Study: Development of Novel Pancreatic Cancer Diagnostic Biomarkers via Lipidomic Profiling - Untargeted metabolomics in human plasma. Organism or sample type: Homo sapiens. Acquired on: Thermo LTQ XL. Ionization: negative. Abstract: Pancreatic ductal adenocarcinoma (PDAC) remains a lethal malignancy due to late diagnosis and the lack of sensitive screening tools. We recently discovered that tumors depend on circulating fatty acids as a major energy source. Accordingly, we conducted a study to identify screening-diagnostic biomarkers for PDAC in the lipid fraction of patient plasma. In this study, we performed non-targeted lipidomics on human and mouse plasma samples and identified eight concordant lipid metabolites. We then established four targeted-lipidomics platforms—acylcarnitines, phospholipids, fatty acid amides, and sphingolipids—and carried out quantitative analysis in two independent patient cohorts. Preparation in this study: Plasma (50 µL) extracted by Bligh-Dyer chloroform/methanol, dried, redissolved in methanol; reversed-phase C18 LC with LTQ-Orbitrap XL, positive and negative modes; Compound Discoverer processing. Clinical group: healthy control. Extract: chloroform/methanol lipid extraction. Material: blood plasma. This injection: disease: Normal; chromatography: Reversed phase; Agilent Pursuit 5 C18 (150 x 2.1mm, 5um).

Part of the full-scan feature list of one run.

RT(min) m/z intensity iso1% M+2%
0.09 91.0 2.8e5 - -
0.36 91.0 7.1e5 - -
0.36 306.9 6.6e4 - -
0.47 89.0 5.1e4 - -
0.56 91.0 3.8e5 - -
0.72 89.0 5.6e4 - -
0.99 91.0 6.3e5 - -
0.99 384.9 8.5e4 - -
0.99 173.1 7.0e4 - -
1.02 89.0 5.6e4 - -
1.13 197.8 2.8e5 - -
1.13 195.8 2.1e5 - -
1.14 162.8 5.0e5 - -
1.14 164.9 1.7e5 - -
1.16 150.9 1.3e6 - -
1.16 154.9 4.2e5 - -
1.17 152.9 1.2e6 - -
1.17 268.8 9.0e5 - -
1.17 210.8 7.3e5 - -
1.17 266.8 6.1e5 - -
1.17 270.8 6.0e5 - -
1.17 208.8 5.8e5 - -
1.17 212.8 3.5e5 - -
1.18 167.0 2.7e5 - -
1.19 215.0 3.9e6 7 -
1.19 217.0 1.3e6 - -
1.20 94.9 1.6e6 - -
1.20 92.9 1.4e6 - -
1.20 220.9 3.4e5 - -
1.20 162.9 3.2e5 - -
1.20 278.8 2.9e5 - -
1.22 218.9 3.4e5 - -
1.27 103.0 2.2e6 - -
1.27 105.0 7.9e5 - -
1.27 230.9 2.9e5 - -
1.28 113.0 2.7e6 - -
1.28 228.9 4.1e5 - -
1.29 179.1 2.1e6 - -
1.29 225.1 1.9e6 - -
1.29 170.9 5.2e5 - -
1.29 238.9 4.3e5 - -
1.30 209.1 4.3e5 - -
1.31 199.0 2.8e5 - -
1.31 269.1 6.3e5 - -
1.35 181.0 4.2e5 - -
1.35 249.0 3.1e5 - -
1.36 157.0 3.9e5 - -
1.37 229.0 2.3e5 - -
1.38 89.0 5.4e5 - -
1.39 147.0 4.0e5 - -
1.41 437.1 1.8e5 - -
1.43 167.0 5.9e5 - -
1.44 210.8 2.7e5 - -
1.44 270.8 2.0e5 - -
1.44 266.8 1.9e5 - -
1.45 152.9 4.8e5 - -
1.45 150.9 4.5e5 - -
1.45 154.9 1.5e5 - -
1.47 229.1 7.9e5 - -
1.48 367.2 6.5e5 - -
1.49 129.1 5.9e5 - -
1.58 369.2 3.5e5 - -
1.59 160.8 1.1e6 - -
1.59 162.8 9.9e5 - -
1.59 197.8 5.3e5 - -
1.59 195.8 4.4e5 - -
1.59 164.8 3.4e5 - -
1.59 199.8 2.7e5 - -
1.88 413.2 2.7e5 - -
1.89 410.2 4.1e6 21 -
1.89 420.2 4.1e6 23 -
1.92 374.2 4.8e5 - -
1.96 412.2 1.3e6 - -
1.96 239.1 2.5e5 - -
2.07 344.0 2.5e5 - -
2.07 271.8 1.3e5 - -
2.07 154.9 1.2e5 - -
2.11 91.0 7.0e5 - -
2.23 293.2 6.0e5 - -
2.23 191.1 3.9e5 - -
2.23 329.2 2.5e5 - -
2.27 154.9 9.8e4 - -
2.37 91.0 6.0e5 - -
2.37 255.8 1.9e5 - -
2.38 257.8 1.9e5 - -
2.38 219.8 1.7e5 - -
2.43 337.2 8.4e4 - -
2.44 333.2 1.4e5 - -
2.44 221.8 1.1e5 - -
2.45 164.9 1.4e5 - -
2.64 91.0 5.0e5 - -
2.64 89.0 7.9e4 - -
2.64 141.0 7.1e4 - -
2.65 267.1 3.2e5 - -
2.65 213.0 1.1e5 - -
2.65 228.9 7.0e4 - -
2.66 232.9 5.4e4 - -
2.71 229.0 7.1e4 - -
2.78 481.3 6.3e5 27 -
2.79 232.9 5.8e4 - -
2.80 265.1 3.9e5 - -
2.87 91.0 7.2e5 - -
2.87 175.0 2.1e5 - -
2.87 105.0 2.0e5 - -
2.87 233.2 1.5e5 - -
2.87 170.9 1.2e5 - -
2.87 238.9 1.2e5 - -
2.87 89.0 9.5e4 - -
2.87 173.1 7.0e4 - -
2.87 169.0 6.2e4 - -
2.92 242.9 7.9e4 - -
2.93 159.0 5.4e4 - -
2.93 306.9 5.1e4 - -
3.02 215.2 5.8e4 - -
3.03 250.1 4.0e4 - -
3.09 321.2 1.2e5 - -
3.13 239.1 1.5e5 - -
3.16 311.2 1.5e5 - -
3.24 91.0 2.6e5 - -
3.30 391.3 4.7e6 26 3
3.30 427.3 1.0e6 25 -
3.30 429.3 3.3e5 - -
3.30 459.3 2.9e5 25 -
3.30 449.3 2.0e5 - -
3.30 454.3 7.6e4 - -
3.39 293.2 8.9e5 13 -
3.39 325.2 1.9e5 - -
3.39 241.2 1.2e5 - -
3.39 238.9 1.1e5 - -
3.39 170.9 8.6e4 - -
3.39 242.9 7.2e4 - -
3.39 164.9 5.8e4 - -
3.39 169.0 5.8e4 - -
3.39 361.2 5.7e4 - -
3.41 181.0 2.2e5 - -
3.41 105.0 1.2e5 - -
3.41 159.0 5.1e4 - -
3.42 113.0 1.2e6 - -
3.42 250.1 1.1e6 16 -
3.42 94.9 5.5e4 - -
3.52 323.2 4.5e5 - -
3.52 313.1 2.1e5 - -
3.52 277.2 1.2e5 - -
3.52 315.1 7.9e4 - -
3.54 297.2 7.3e4 - -
3.55 339.2 1.8e5 - -
3.55 249.0 1.7e5 - -
3.55 316.9 6.4e4 - -
3.55 229.2 5.4e4 - -
3.66 243.2 1.0e5 - -
3.68 257.2 7.8e4 - -
3.72 512.3 3.5e5 23 -
3.73 586.3 1.5e5 - -
3.73 562.3 1.0e5 - -
3.73 498.3 7.2e4 - -
3.73 169.0 5.0e4 - -
3.73 187.1 4.4e4 - -
3.78 321.2 1.1e5 - -
3.83 473.3 2.0e6 28 4
3.83 538.3 5.5e5 24 -
3.83 378.2 1.7e5 - -
3.83 269.2 6.9e4 - -
3.83 528.3 6.9e4 - -
3.86 243.2 5.2e4 - -
3.93 249.1 1.4e5 - -
3.93 187.1 4.0e4 - -
3.94 145.1 3.5e4 - -
3.95 612.3 1.6e5 - -
3.95 173.1 8.7e4 - -
3.98 588.3 2.7e5 34 -
3.98 524.3 2.5e5 27 30
3.99 500.3 2.5e5 25 -
4.02 564.3 1.6e6 30 6
4.02 295.2 8.9e4 - -
4.02 632.3 5.3e4 - -
4.03 476.3 4.9e5 23 -
4.03 554.3 1.1e5 - -
4.07 285.2 8.2e4 - -
4.10 379.2 3.1e5 - -
4.10 333.2 9.6e4 - -
4.10 608.3 7.8e4 - -
4.11 369.2 5.1e4 - -
4.13 103.0 5.9e4 - -
4.13 257.2 5.1e4 - -
4.13 159.1 3.6e4 - -
4.13 145.1 3.5e4 - -
4.14 181.0 9.5e4 - -
4.14 249.0 7.7e4 - -
4.16 590.3 8.7e4 - -
4.19 530.3 1.2e5 - -
4.21 540.3 3.5e6 27 5
4.21 155.0 2.9e4 - -
4.21 115.2 2.8e4 - -
4.22 233.2 2.7e4 - -
4.23 480.3 4.5e4 - -
4.24 452.3 2.7e5 22 -
4.24 531.3 3.6e4 - -
4.25 532.3 3.9e4 - -
4.28 339.2 2.0e5 25 -
4.30 297.2 1.9e5 - -
4.31 566.3 1.3e6 30 6
4.31 556.3 7.7e4 - -
4.31 313.3 6.9e4 - -
4.32 478.3 2.3e5 - -
4.32 634.3 7.2e4 - -
4.33 145.1 3.9e4 - -
4.34 301.2 2.6e5 21 -
4.34 187.1 4.1e4 - -
4.36 271.2 8.5e5 17 -
4.36 389.2 1.0e5 - -
4.40 277.2 1.8e5 - -
4.42 465.3 1.1e5 - -
4.42 524.3 1.1e5 - -
4.42 436.3 7.1e4 - -
4.42 344.0 4.1e4 - -
4.45 105.0 4.6e4 - -
4.45 187.1 3.8e4 - -
4.46 343.3 3.9e4 - -
4.47 554.3 1.3e5 - -
4.47 297.2 7.7e4 - -
4.47 170.9 4.1e4 - -
4.47 169.0 3.7e4 - -
4.48 360.3 5.3e4 - -
4.50 249.0 1.9e5 - -
4.50 316.9 8.0e4 - -
4.50 253.2 6.0e4 - -
4.50 175.0 4.3e4 - -
4.52 479.4 1.3e5 - -
4.52 526.3 5.6e4 - -
4.52 735.6 8.6e4 - -
4.55 327.2 1.8e6 25 -
4.55 363.2 3.2e5 - -
4.55 395.2 1.7e5 - -
4.55 365.2 9.4e4 - -
4.55 660.6 5.7e4 - -
4.55 283.2 1.0e5 - -
4.57 569.4 5.8e4 - -
4.60 659.5 1.3e5 - -
4.62 303.2 4.7e5 21 -
4.62 103.0 1.4e5 - -
4.63 113.0 9.3e5 - -
4.63 181.0 2.0e5 - -
4.64 349.3 9.1e5 22 -
4.64 351.3 3.0e5 - -
4.64 391.3 2.7e5 - -
4.65 465.3 3.5e5 30 -
4.65 493.4 8.2e4 - -
4.66 359.3 4.1e5 - -
4.66 313.3 1.4e5 - -
4.66 299.3 2.0e5 - -
4.67 279.2 1.6e6 19 -
4.67 325.2 1.8e5 - -
4.67 327.3 1.6e5 - -
4.67 341.3 1.5e5 - -
4.68 363.2 2.4e5 - -
4.69 480.3 3.2e5 23 -
4.70 329.2 2.6e5 - -
4.71 568.4 1.5e6 29 5
4.71 744.4 1.0e5 - -
4.71 558.3 8.6e4 - -
4.71 636.3 7.2e4 - -
4.75 173.1 9.2e4 - -
4.76 201.1 3.8e4 - -
4.77 145.1 4.3e4 - -
4.77 229.2 3.2e4 - -
4.79 187.1 4.8e4 - -
4.79 213.0 4.3e4 - -
4.80 507.4 5.8e4 - -
4.84 479.3 6.0e4 - -
4.85 299.3 2.1e5 22 -
4.87 103.0 1.1e5 - -
4.91 441.3 6.4e4 - -
4.92 255.2 6.6e5 - -
4.92 181.0 3.7e5 - -
4.92 249.0 3.4e5 - -
4.92 327.3 3.0e5 - -
4.92 355.3 1.8e5 - -
4.92 316.9 1.8e5 - -
4.92 301.2 1.7e5 - -
4.92 369.3 1.3e5 - -
4.92 325.3 1.3e5 - -
4.92 305.2 1.1e5 - -
4.92 521.4 6.4e4 - -
4.94 113.0 1.3e6 - -
4.94 327.3 2.6e5 - -
4.95 393.3 1.4e5 - -
4.95 139.0 6.0e4 - -
4.99 331.3 2.1e5 - -
4.99 349.2 1.5e5 - -
5.00 281.2 2.3e6 19 -
5.00 493.3 1.3e5 - -
5.01 327.3 4.0e5 20 -
5.02 341.3 2.2e5 - -
5.02 355.3 1.6e5 - -
5.02 425.4 1.6e5 - -
5.02 317.2 1.6e5 - -
5.02 397.4 1.4e5 - -
5.02 383.4 9.2e4 - -
5.02 495.4 8.3e4 - -
5.02 344.0 7.3e4 - -
5.02 344.3 1.1e5 - -
5.05 393.3 2.8e5 - -
5.05 334.3 2.0e5 - -
5.05 395.3 7.7e4 - -
5.08 173.1 1.1e5 - -
5.08 187.1 7.0e4 - -
5.08 201.1 5.1e4 - -
5.15 377.3 7.1e5 22 -
5.15 387.3 3.3e5 21 -
5.15 379.3 2.3e5 - -
5.15 404.3 1.5e5 - -
5.16 564.3 6.5e5 34 -
5.16 346.2 5.8e5 17 -
5.16 103.0 1.0e5 - -
5.16 170.9 4.2e4 - -
5.17 130.0 4.0e4 - -
5.18 238.9 6.4e4 - -
5.18 213.0 4.5e4 - -
5.21 341.3 3.8e4 - -
5.25 409.3 4.6e4 - -
5.26 411.4 5.6e4 - -
5.26 293.2 2.7e4 - -
5.30 159.1 3.5e4 - -
5.33 658.5 3.4e4 - -
5.34 157.0 2.9e4 - -
5.35 187.1 5.2e4 - -
5.35 215.2 2.7e4 - -
5.36 201.1 4.2e4 - -
5.36 229.2 3.5e4 - -
5.36 145.1 3.4e4 - -
5.36 257.2 3.4e4 - -
5.36 91.0 2.8e4 - -
5.36 243.2 2.7e4 - -
5.36 250.1 2.6e4 - -
5.41 491.3 4.2e4 - -
5.41 527.3 2.3e4 - -
5.45 411.4 5.3e4 - -
5.45 341.3 3.0e4 - -
5.48 283.3 3.2e5 18 -
5.48 319.2 5.5e4 - -
5.49 370.3 6.7e4 - -
5.49 329.3 5.7e4 - -
5.49 383.4 5.1e4 - -
5.49 397.4 4.5e4 - -
5.50 372.3 8.1e4 - -
5.50 355.3 5.2e4 - -
5.50 367.2 3.0e4 - -
5.52 309.3 3.6e4 - -
5.53 353.3 4.4e4 - -
5.54 229.2 4.0e4 - -
5.56 187.1 4.8e4 - -
5.56 293.2 4.2e4 - -
5.56 201.1 4.1e4 - -
5.56 243.2 3.4e4 - -
5.56 159.1 2.9e4 - -
5.59 173.1 8.2e4 - -
5.60 257.2 3.4e4 - -
5.60 271.2 2.9e4 - -
5.60 285.2 2.7e4 - -
5.61 369.3 6.7e4 - -
5.61 139.0 5.7e4 - -
5.62 495.4 4.0e4 - -
5.62 117.0 3.4e4 - -
5.63 555.5 8.6e4 - -
5.64 405.3 3.2e4 - -
5.65 591.4 1.1e5 40 -
5.65 165.0 3.6e4 - -
5.65 115.2 3.3e4 - -
5.66 885.5 1.3e5 48 -
5.66 344.0 5.3e4 - -
5.69 91.0 5.0e4 - -
5.70 861.5 3.2e4 - -
5.75 169.0 3.6e4 - -
5.81 105.0 2.3e4 - -
5.88 187.1 3.6e4 - -
5.93 173.1 8.8e4 - -
5.93 187.1 4.5e4 - -
5.93 201.1 3.6e4 - -
5.93 159.1 3.3e4 - -
5.93 243.2 2.7e4 - -
5.93 215.2 2.6e4 - -
5.93 271.2 2.0e4 - -
5.98 381.3 2.0e4 - -
6.01 130.0 4.1e4 - -
6.10 306.9 2.8e4 - -
6.10 170.9 2.7e4 - -
6.10 384.9 2.2e4 - -
6.12 316.9 6.8e4 - -
6.12 238.9 4.0e4 - -
6.12 105.0 2.8e4 - -
6.13 729.6 3.5e4 - -
6.15 699.6 2.3e4 - -
6.21 719.5 1.3e5 40 -
6.26 643.6 4.1e4 - -
6.27 653.6 6.1e4 44 -
6.27 145.1 3.1e4 - -
6.27 91.0 2.4e4 - -
6.27 131.1 1.9e4 - -
6.34 813.5 1.4e4 - -
6.35 745.5 1.3e5 44 11
